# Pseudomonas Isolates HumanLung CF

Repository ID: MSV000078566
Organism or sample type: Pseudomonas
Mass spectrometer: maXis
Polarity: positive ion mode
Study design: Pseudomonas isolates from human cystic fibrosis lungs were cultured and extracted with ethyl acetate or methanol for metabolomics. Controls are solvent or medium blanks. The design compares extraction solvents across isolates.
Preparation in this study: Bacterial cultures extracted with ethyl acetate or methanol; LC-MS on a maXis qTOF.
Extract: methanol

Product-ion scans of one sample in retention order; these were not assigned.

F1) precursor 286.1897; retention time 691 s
186.0542	100
175.0634	78
188.0744	44
146.0604	24
284.3281	22
216.0982	22
171.0688	21
189.0743	20
62.9125	18
271.2363	18
239.1474	16
162.8124	16
194.9938	16
147.0622	16
183.0723	15
184.0739	15
158.0586	15
174.0548	14
268.2691	14
145.8144	14
202.0891	14
170.0581	13

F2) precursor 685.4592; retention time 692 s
683.4336	100
547.4723	42
226.9521	9
664.4556	8
548.4767	6
608.3917	6
281.0354	5
624.4456	5
665.4648	5
618.5778	5
670.0660	5
257.1504	5
378.0162	5
395.2246	5
514.9129	4
209.1154	4
424.8972	4
479.3147	4
681.3822	4
662.3527	4
682.6266	4
135.1177	4

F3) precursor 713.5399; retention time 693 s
664.4556	100
709.5153	76
496.2702	71
552.3323	71
711.4379	59
495.2676	59
711.4938	59
497.2782	58
665.4596	58
710.4696	56
577.5165	52
710.5240	52
608.3959	39
498.2719	34
226.9523	32
440.2101	30
439.1970	30
441.2169	30
253.0700	28
548.4653	28
708.4392	28
325.2211	27

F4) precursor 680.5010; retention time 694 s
663.4507	100
495.2650	61
496.2697	32
439.2020	32
664.4568	32
551.3287	28
607.3873	20
678.4833	19
226.9471	15
552.3332	13
270.9774	12
383.1403	11
613.3356	9
649.5472	7
678.9418	7
665.4562	7
456.7528	7
135.0038	7
265.9577	7
242.0204	6
677.4885	6
121.0977	6

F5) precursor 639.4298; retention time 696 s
226.9506	100
569.3133	75
311.2962	71
443.0885	51
434.9386	50
283.2625	50
624.3568	49
281.1224	47
244.1301	46
422.3751	46
183.0955	45
301.1663	45
155.0722	44
271.1447	44
169.0866	43
636.4816	43
161.0200	42
315.1111	41
377.9857	41
557.2325	41
600.3705	41
637.3967	41

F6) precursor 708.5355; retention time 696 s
663.4528	100
495.2654	76
664.4556	39
551.3276	34
496.2676	22
439.2022	20
607.3908	14
665.4610	13
552.3319	8
608.3928	6
440.2047	5
497.2674	4
553.3302	4
666.4643	3

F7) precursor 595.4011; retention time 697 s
525.2959	100
593.3331	75
592.3825	70
593.3884	70
226.9548	57
199.0909	52
509.2762	51
150.1296	46
265.1725	46
392.9656	46
430.9085	43
217.0527	41
156.0698	40
593.4725	39
155.0647	38
525.8468	37
427.2713	36
479.2540	36
174.0799	35
512.3385	34
524.4516	34
527.2850	34

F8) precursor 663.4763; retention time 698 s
439.2005	100
495.2621	96
607.3909	65
496.2694	45
440.2050	44
551.3326	32
383.1402	31
497.2667	15
226.9496	14
522.4763	14
328.0796	14
608.3941	11
219.7487	10
167.9859	10
409.7612	10
437.2521	10
283.2576	10
384.1465	10
393.1781	9
585.0246	9
609.3899	9
495.7572	8

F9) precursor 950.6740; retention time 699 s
288.1945	100
286.1799	65
287.1827	13
289.1988	12
226.9509	8
287.0728	8
287.1134	7
288.2909	6
285.1292	6
288.0802	5
270.9734	5
284.1993	5
265.9557	4
685.4257	4
88.0927	4
213.9273	3
433.9509	3
246.9480	3
263.7033	3
284.9109	3
287.3019	3
840.3124	3

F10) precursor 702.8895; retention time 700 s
495.2641	100
663.4513	91
551.3250	75
226.9471	61
430.9129	48
439.2021	47
563.5004	39
362.9209	38
607.3878	31
158.9625	29
498.8996	24
564.5118	18
699.3968	15
255.9297	13
383.1376	13
294.9413	11
388.8544	10
507.3434	10
239.2426	10
557.3380	9
174.1085	9
281.1754	9

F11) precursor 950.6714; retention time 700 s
288.1946	100
286.1790	47
287.1841	17
289.1968	12
290.1992	8
226.9521	6
287.0759	4
947.5934	4
158.9612	4
270.9789	3
430.9099	3
286.3064	3

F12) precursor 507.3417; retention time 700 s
256.2635	100
284.2964	66
437.2349	63
438.2314	54
495.9611	45
314.6870	43
300.9828	41
470.7846	41
303.7852	40
438.7679	37
476.3005	35
257.2619	35
155.0670	33
305.1288	33
331.1356	32
504.3217	32
188.0605	31
304.1113	31
415.1921	31
441.3431	31
165.0079	30
215.1309	30

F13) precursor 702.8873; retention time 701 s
495.2648	100
226.9483	81
551.3276	64
663.4485	58
430.9139	40
439.2009	39
158.9613	27
362.9233	22
498.9012	22
563.5008	19
566.8810	15
227.9449	14
294.9360	13
607.3959	12
265.9700	12
569.3233	11
699.9862	10
340.1793	10
698.9811	9
343.1103	9
566.3221	9
669.4636	9

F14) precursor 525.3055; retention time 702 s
522.5980	100
298.1628	49
373.7310	48
129.9846	43
488.2907	43
226.9642	42
405.3756	41
523.4224	39
340.9506	38
455.3081	38
213.1833	36
523.5953	36
250.2579	35
391.9645	34
523.7457	34
181.9476	33
324.8914	33
391.3817	33
522.2532	33
189.0823	33
216.9326	33
242.9470	33

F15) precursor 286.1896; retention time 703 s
175.0621	100
202.0750	35
118.8727	27
188.2000	26
186.0091	26
192.1068	25
135.0022	25
130.0663	22
186.0563	22
254.0429	21
220.9245	20
223.0708	19
176.0596	19
243.0928	19
270.1855	19
158.0921	19
211.7698	19
117.0682	18
125.8822	18
132.0730	18
189.0799	18
212.0635	18

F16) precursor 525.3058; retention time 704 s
522.5984	100
483.3712	39
407.2011	37
127.1177	36
256.9565	36
523.3324	35
226.9570	32
523.2927	31
491.0037	30
439.2654	30
227.1938	29
265.9625	29
184.9013	28
184.8823	27
522.2106	27
456.8476	26
488.8282	26
522.5592	26
489.2726	25
522.3316	25
438.1736	24
523.5985	24

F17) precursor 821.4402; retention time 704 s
685.4327	100
686.4377	58
687.4412	23
159.1223	12
685.5295	12
281.0161	12
158.9646	11
239.2310	11
430.9218	11
577.5222	11
156.1373	10
226.9551	10
385.7545	10
821.4413	10
498.9014	10
93.8903	10
362.9131	10
485.7939	10
686.5927	10
818.6179	10
157.0858	9
460.8026	9

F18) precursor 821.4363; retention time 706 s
685.4341	100
686.4376	24
162.1246	16
817.5097	11
687.4291	11
685.5152	10
485.2846	9
109.0974	7
163.1225	7
158.0995	7
278.9388	7
129.9848	7
685.3368	7
164.1457	7
415.2299	7
733.3286	6
753.4485	6
485.7976	6
156.1347	6
478.2798	6
479.9739	6
685.2795	6

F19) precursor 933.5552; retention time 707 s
271.0772	100
270.1841	38
272.1989	34
271.1866	30
272.0824	24
273.1683	23
273.0899	21
274.1773	20
732.4545	19
685.4352	18
135.0090	15
273.2043	14
275.1085	14
179.8896	12
794.5117	12
929.7617	10
634.8703	10
268.1421	10
268.1917	9
265.9604	9
274.0978	9
275.1815	9

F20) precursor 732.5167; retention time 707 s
687.4427	100
688.4406	32
663.4528	20
495.2626	19
589.5115	15
686.4370	14
439.2035	12
664.4594	11
729.4707	11
551.3290	8
590.5238	8
226.9495	7
496.2673	7
689.4430	6
728.4660	6
608.3987	6
398.2446	5
461.0765	5
497.2753	5
340.3225	5
158.9625	5
460.2593	5

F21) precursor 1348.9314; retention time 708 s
685.4346	100
686.4372	46
687.4434	10
430.9214	9
452.8278	9
703.4354	9
748.5063	9
469.9346	8
685.7827	7
685.5217	7
664.4637	6
421.7526	6
838.8483	6
1014.4937	6
751.9068	6
685.8674	6
692.8242	6
685.1888	6
688.4310	6
701.4026	5
1346.5057	5
647.0696	5

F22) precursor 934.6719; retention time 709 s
271.0778	100
272.2006	45
273.0880	29
274.1779	29
273.2007	25
269.2053	20
270.1845	20
273.1665	20
685.4298	16
226.9509	15
272.0799	14
271.1879	12
124.9863	11
276.1602	11
271.9147	11
362.9230	11
640.5220	11
566.8921	10
687.4280	10
274.1305	10
265.1366	10
314.9659	9

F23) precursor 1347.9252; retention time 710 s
685.4310	100
686.4343	23
566.8900	8
158.9611	7
939.4330	7
813.8944	7
280.7284	7
498.8941	7
609.9232	7
686.8718	7
296.9851	6
226.9476	6
469.9227	6
492.2812	6
507.9741	6
636.8863	6
918.8195	6
607.4050	5
701.3864	5
884.4805	5
587.8286	5
648.8926	5

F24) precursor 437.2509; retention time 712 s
435.2109	100
178.9332	67
321.1514	62
158.9641	59
344.8749	58
411.8433	58
121.1002	56
303.1691	56
218.2095	54
268.2827	54
435.3626	51
284.7707	48
412.6593	47
413.7594	47
369.2066	46
406.2299	46
428.8239	46
434.1967	46
75.9508	43
129.9871	43
431.1342	43

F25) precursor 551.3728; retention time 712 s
465.2473	100
549.4918	97
549.3270	94
264.0111	68
215.0914	65
197.9783	61
438.3775	59
287.1454	58
293.0901	56
373.1202	56
520.4641	56
299.3153	54
481.3196	54
441.2984	52
481.2519	52
538.3354	52
549.2151	52
128.9547	51
248.1101	51
495.2760	51
171.0718	49
288.1483	49

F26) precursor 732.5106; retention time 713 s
687.4424	100
688.4462	41
663.4579	25
495.2646	20
728.4565	17
551.3307	15
552.3381	12
729.4675	11
439.2014	10
689.4492	10
590.5344	7
664.4659	7
226.9494	7
430.9153	6
589.5112	6
311.2631	6
496.2656	6
498.8868	5
665.4667	5
686.4393	5
413.2009	5
689.3949	5

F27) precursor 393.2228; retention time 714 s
120.0034	100
391.1988	98
133.0846	95
356.1908	92
331.9874	83
341.7814	83
372.2439	78
176.9768	76
262.2292	76
265.9540	76
165.1257	75
325.2393	71
362.1901	70
331.1795	68
389.1782	68
391.1656	68
198.9506	66
324.9380	64
344.7857	64
362.6901	64
226.9541	63
388.9177	63

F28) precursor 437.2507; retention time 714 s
435.2705	100
387.4516	94
242.9315	93
139.0358	85
354.7841	83
251.0391	80
156.9833	78
316.2600	76
373.4233	76
215.8117	74
287.1962	74
371.1699	70
231.0060	67
435.2171	59

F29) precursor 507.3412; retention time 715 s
437.2386	100
505.1899	69
505.3330	48
210.1152	38
419.2284	36
400.2247	35
155.0673	34
504.5163	33
338.0766	31
443.3400	31
199.0966	30
441.3012	30
186.0798	29
435.2334	29
459.2742	29
403.2275	28
439.1396	28
461.2206	28
505.5119	28
161.0807	27
200.1086	27
284.2995	27

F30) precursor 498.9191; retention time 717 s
226.9506	100
363.9299	25
158.9633	23
294.9493	23
362.9211	21
227.9493	18
430.2587	13
496.2769	11
257.0679	10
188.8640	10
412.1662	10
298.2353	9
496.8178	9
228.9621	9
458.1282	9
145.9011	9
431.2291	9
497.2309	9
297.1471	9
496.8489	9
144.9581	8
245.9928	8

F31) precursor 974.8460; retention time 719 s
314.2101	100
315.1051	55
315.2217	41
316.2268	40
309.1302	34
313.2096	30
226.9518	17
312.1946	16
362.9282	14
838.8409	14
310.1372	11
972.7710	10
770.8490	10
317.2270	10
430.9238	9
685.4405	9
903.5472	8
905.7579	7
185.8302	7
312.8937	7
734.4597	7
316.1430	7

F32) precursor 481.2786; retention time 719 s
441.2986	100
442.3065	91
474.3111	87
338.9226	67
479.2455	61
315.1823	59
478.8457	57
155.0700	53
209.0297	51
450.7528	51
231.0790	50
325.2722	50
339.1278	50

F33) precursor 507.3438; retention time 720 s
437.2328	100
441.3007	56
505.3313	44
442.2981	35
232.1236	31
264.8751	29
227.1399	29
244.9301	29
304.1852	29
116.1082	28
381.1960	28
505.1968	28
102.0897	27
142.0552	27
394.9093	25
243.1274	24
214.9595	24
504.3478	24
334.2249	23
445.8703	23
505.7721	23
135.0857	22

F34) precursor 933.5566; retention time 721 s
271.0780	100
272.2008	41
273.0986	31
270.1843	23
273.1664	23
226.9494	21
273.2049	20
272.0899	20
274.1773	17
275.1205	15
686.4376	14
929.7553	13
268.1947	12
267.2278	10
171.0614	10
134.1000	10
270.9761	9
634.8765	9
274.1013	9
450.1699	9
145.0492	9
255.9272	9

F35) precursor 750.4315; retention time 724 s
709.3820	100
711.3802	63
685.4351	57
710.3843	38
712.3852	26
686.4398	24
663.4618	13
693.3486	9
695.3558	7
495.2615	7
683.4276	6
748.4785	5
684.4329	5
713.3804	5
664.4691	5
378.0016	5
370.1822	4
551.3182	4
260.1652	4
696.3730	4
682.8439	4
694.3553	4

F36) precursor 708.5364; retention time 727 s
663.4556	100
495.2666	67
551.3288	37
664.4573	36
496.2702	19
439.2042	15
607.3918	12
552.3323	12
665.4601	8
608.3956	7
440.2065	4
497.2732	4
383.1407	3

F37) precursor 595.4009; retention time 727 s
525.2993	100
509.2896	75
526.2908	65
593.3299	65
537.2516	55
109.9950	47
207.2128	45
493.1754	45
226.9544	44
474.3329	44
457.9669	42
307.2361	40
469.1645	39
592.4893	39
229.1083	38
522.1407	37
527.3091	35
547.2739	35
593.3731	35
392.9271	34
463.2490	34
558.8723	34

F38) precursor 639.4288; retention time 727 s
569.3159	100
173.0763	53
311.2984	50
430.9057	50
553.3151	50
613.7989	49
462.1234	48
478.2017	46
443.3868	43
572.3245	43
636.3818	43
441.1190	38
271.1475	37
335.1892	37
369.8877	37
436.8212	37
312.2961	36
468.1566	36
292.2360	36
300.9717	36
326.1736	36
200.1146	35

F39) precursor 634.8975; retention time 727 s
362.9257	100
226.9514	96
158.9648	82
430.9096	82
431.9156	35
569.3129	29
217.0708	26
536.3204	24
432.9252	24
561.0898	24
291.2369	23
631.3376	23
631.5344	22
465.1351	22
129.9894	21
158.8464	21
83.9432	21
294.8643	21
353.8411	21
189.0858	20
359.9943	20
554.8861	20

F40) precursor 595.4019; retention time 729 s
525.2863	100
593.3702	57
593.8953	50
226.9522	46
509.2714	41
561.0518	37
195.8035	32
323.9136	32
548.2738	32
551.0352	29
321.9542	29
593.2410	27
214.1172	27
256.9086	27
347.1696	27
552.6010	27
526.3027	25
133.0813	25
272.0862	25
325.2151	24
425.1895	24
469.2390	24

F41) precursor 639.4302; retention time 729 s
569.3096	100
155.0675	74
158.9616	71
637.3944	58
637.5464	51
306.0096	48
319.2219	48
237.9955	45
572.3765	45
558.2559	40
401.1850	39
570.3215	39
245.0764	38
262.1459	38
265.9674	38
336.9329	38
492.3138	38
637.6519	38
214.1114	36
566.8539	36
610.8592	36
227.9532	35

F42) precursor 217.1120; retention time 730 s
215.1269	100
119.0684	56
194.0759	55
167.9661	49
211.0831	35
171.8928	32
99.9760	30

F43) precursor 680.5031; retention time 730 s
663.4545	100
495.2667	83
664.4562	60
551.3278	42
496.2683	35
439.2034	26
665.4628	19
607.3900	16
552.3290	15
440.2050	14
497.2725	9
383.1379	6
608.3985	6
678.4741	6
474.9500	6
661.4531	4
430.9143	4
327.0824	3
384.1458	3
664.6091	3
666.4523	3

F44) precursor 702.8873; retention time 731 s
495.2667	100
663.4564	62
551.3296	51
362.9304	35
439.2024	33
226.9520	32
430.9151	16
158.9636	14
563.5056	14
607.3915	14
564.4928	11
498.8997	10
566.8815	9
663.3571	7
700.4135	7
352.0732	7
431.9059	7
653.0784	7
383.1425	6
227.0561	6
699.3980	6
294.9357	5

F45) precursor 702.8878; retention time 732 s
495.2656	100
663.4535	64
430.9155	29
551.3282	28
226.9502	27
439.2027	26
607.3853	20
158.9638	16
563.5033	14
362.9303	10
431.9231	8
564.5078	8
685.4340	7
294.9402	7
663.5210	7
700.4407	7
383.1396	7
700.4003	6
496.2152	6
655.9792	6
496.2621	6
700.6198	6

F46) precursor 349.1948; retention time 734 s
347.1669	100
286.8430	84
68.9038	81
129.9894	79
160.1338	76
347.1309	76
170.9158	74
128.9006	73
256.2650	69
279.9034	69
307.2519	66
211.9597	64
306.1490	64
134.8361	63
248.1636	60
261.1581	59
122.0964	57
142.1359	51
328.7840	51
218.1779	41

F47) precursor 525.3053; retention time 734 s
522.5972	100
523.5739	96
523.4009	81
522.8184	73
479.1202	66
200.1005	60
127.1469	58
226.9517	58
257.9622	58
351.1553	58
388.8597	57
382.1951	53
502.9038	53
321.7010	52
455.3088	52
437.1041	51
484.9562	51
158.9668	47
359.0022	47
456.3031	47
466.8102	47
389.1854	45

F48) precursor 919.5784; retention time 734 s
257.1001	100
260.1643	60
258.1025	21
261.1308	20
257.1358	12
261.1683	11
226.9518	11
259.0799	8
258.1448	8
685.4287	6
853.7241	5
916.7498	5
430.9110	5
259.1491	4
243.9565	4
255.1927	4
686.4459	3
259.1063	3
58.9894	3
854.7352	3
293.9937	3
250.8884	3

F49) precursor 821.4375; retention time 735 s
685.4357	100
686.4371	49
818.6229	16
687.4340	12
157.0833	11
164.1418	10
160.1327	10
817.5238	9
753.4247	8
709.3837	8
818.5047	8
579.5195	7
751.4779	7
817.6096	7
176.9030	7
688.4372	7
147.0787	7
156.1371	7
485.7798	7
817.0844	7
817.6589	7
161.1073	7

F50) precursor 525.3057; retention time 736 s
523.2845	100
481.3870	48
455.3254	47
458.9421	45
522.3420	44
108.0793	43
255.9431	41
265.9576	41
460.9177	38
258.1473	34
522.5979	34
470.2809	34
523.4220	34
257.1126	33
272.1123	33
248.7968	30
393.2226	30
522.4540	29
423.1933	25
523.5987	24

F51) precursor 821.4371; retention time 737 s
685.4348	100
686.4395	37
164.1440	18
163.1250	9
157.0882	8
226.9538	8
818.6052	7
687.4413	6
817.5247	6
162.1288	6
122.0962	5
245.0017	4
158.1498	4
160.1351	4
445.9706	4
622.8963	4
783.5782	4
434.7978	4
129.9892	4
200.9567	4
684.4612	4
453.8158	4

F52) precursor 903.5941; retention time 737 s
245.0991	100
226.9531	64
243.1168	26
244.1270	21
244.1692	20
243.0828	20
362.9319	19
247.1205	16
770.8564	13
702.8621	12
430.9170	12
900.7145	12
158.9590	12
168.0198	11
634.8740	11
899.7186	10
498.9067	10
685.4321	9
161.8315	9
238.1457	9
328.2318	9
600.5024	9

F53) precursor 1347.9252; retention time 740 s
685.4364	100
686.4394	45
687.4379	10
362.9222	6
566.8878	5
420.8767	5
226.9514	5
430.9076	5
671.0885	5
456.8268	4
129.9839	4
158.9618	4
484.9520	4
597.8688	4
686.6923	4
685.1545	4
685.2201	4
1168.6561	4
663.4440	4
685.6760	4
689.6726	4
694.1053	4

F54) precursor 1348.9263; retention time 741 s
685.4350	100
686.4394	54
687.4437	32
270.9714	6
431.4483	6
581.0773	6
430.9525	5
430.9104	5
838.8334	4
907.8250	4
591.5024	4
693.2452	4
294.9495	4
396.0012	4
852.7319	4
996.6415	4
158.9641	4
629.8732	4
696.2554	4
1020.3351	4
548.9355	4
668.8630	4

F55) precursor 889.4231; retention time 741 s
226.9514	100
227.0887	29
686.4478	21
229.0678	18
228.1499	16
231.1226	16
231.0847	13
685.4317	13
227.1236	12
430.9071	11
135.0509	11
158.9685	10
543.9636	9
114.8701	9
159.9716	9
218.0509	9
118.9510	9
357.2022	9
94.9381	9
230.1389	9
447.8932	9
177.1121	8

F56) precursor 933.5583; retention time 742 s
271.0785	100
270.1844	32
272.2018	25
273.0935	25
685.4231	23
226.9498	20
275.1875	19
273.1622	18
702.8649	16
274.1811	15
272.1664	13
272.0852	12
430.9195	12
273.2002	11
126.0901	11
272.2962	10
269.0980	10
686.4433	10
869.7347	10
931.7770	10
85.0588	9
227.9592	9

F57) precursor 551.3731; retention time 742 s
481.2679	100
549.2769	69
361.0665	57
482.2739	54
540.3540	49
229.0988	45
363.1564	42
548.3429	42
331.1289	42
549.3169	42
305.1570	41
549.3864	41
417.9623	40
483.2633	38
503.2419	38
242.2529	37
427.1810	37
216.2182	36
294.9456	35
353.1334	35
371.8564	35
380.9740	35

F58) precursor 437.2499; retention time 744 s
265.9568	100
227.9604	90
325.0378	90
232.9784	85
305.0939	84
433.3045	80
435.2159	80
103.0384	77
336.2893	75
376.7250	74
434.2594	72
183.0332	70
300.9965	69
363.9296	69
315.3649	66
209.1123	64
243.9400	64
382.1936	64
432.2821	64
433.1181	64
197.9704	62
201.0296	62

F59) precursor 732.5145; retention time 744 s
687.4395	100
688.4421	34
686.4375	19
728.4665	18
495.2600	16
663.4518	14
551.3254	11
496.2650	11
729.4612	11
589.5200	7
552.3232	7
664.4577	6
690.4510	6
689.4476	5
590.6347	4
189.0248	4
189.9725	4
460.9163	4
299.2765	4
362.9275	4
644.4100	4
197.9720	4

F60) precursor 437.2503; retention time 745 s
435.2302	100
435.7310	60
217.1874	59
129.9890	57
120.9861	56
123.8699	56
162.9951	54
290.9440	47
160.9643	46
341.1928	43
348.1852	43

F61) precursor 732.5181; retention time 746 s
687.4401	100
688.4416	49
663.4544	26
686.4390	19
495.2627	18
664.4507	16
728.4615	14
551.3274	10
226.9504	9
689.4417	8
732.5143	8
608.3935	7
552.3212	6
729.4666	6
685.4078	6
590.5103	6
321.2184	5
158.9637	5
497.2915	5
430.9473	5
402.2367	5
300.2144	4

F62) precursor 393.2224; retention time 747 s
281.0229	100
257.8056	87
107.0147	82
255.9401	76
308.0946	69
326.1484	66
390.1319	65
304.2824	63
309.9903	63
158.9633	61
203.1204	58
253.0676	58
349.7250	58

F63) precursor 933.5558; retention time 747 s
271.0782	100
272.1986	42
273.1660	34
274.1790	30
270.1830	29
685.4365	27
686.4297	23
226.9530	18
272.0764	16
273.0943	16
273.2037	15
362.9145	14
270.9758	14
271.1812	13
310.2812	12
227.0350	12
250.0917	10
526.8842	10
931.6349	10
931.7598	10
200.9541	10
607.8145	10

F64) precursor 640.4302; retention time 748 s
569.3274	100
637.5566	92
638.4342	73
298.0192	61
495.8786	60
344.6682	59
171.1395	58
226.9473	57
226.9720	56
244.1211	55
631.4623	55
311.3159	53
575.3508	52
638.9037	51
211.0944	50
327.2236	49
430.9124	49
129.9871	47
553.2889	47
637.4240	47
257.1032	45
268.9382	44

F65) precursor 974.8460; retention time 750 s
315.1059	100
226.9502	80
314.2094	72
315.2209	69
309.1308	62
362.9255	60
313.2115	44
316.1120	27
316.2254	25
317.2256	22
838.8303	20
702.8632	19
314.9704	17
686.4409	16
294.9461	15
685.4287	14
312.2312	14
312.1841	14
317.1220	13
316.2870	13
314.2505	12
430.9151	12

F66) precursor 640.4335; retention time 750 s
537.2328	100
588.3807	88
435.0845	86
174.9476	83
638.3552	83
430.9241	81
638.4561	78
552.7179	76
165.0135	75
575.3771	75
634.6110	75
638.5264	75
178.0560	73
133.9825	71
294.9290	71
301.9821	71
413.3427	71
607.3582	71
268.9577	69
311.2948	69
432.9234	69
433.0492	69
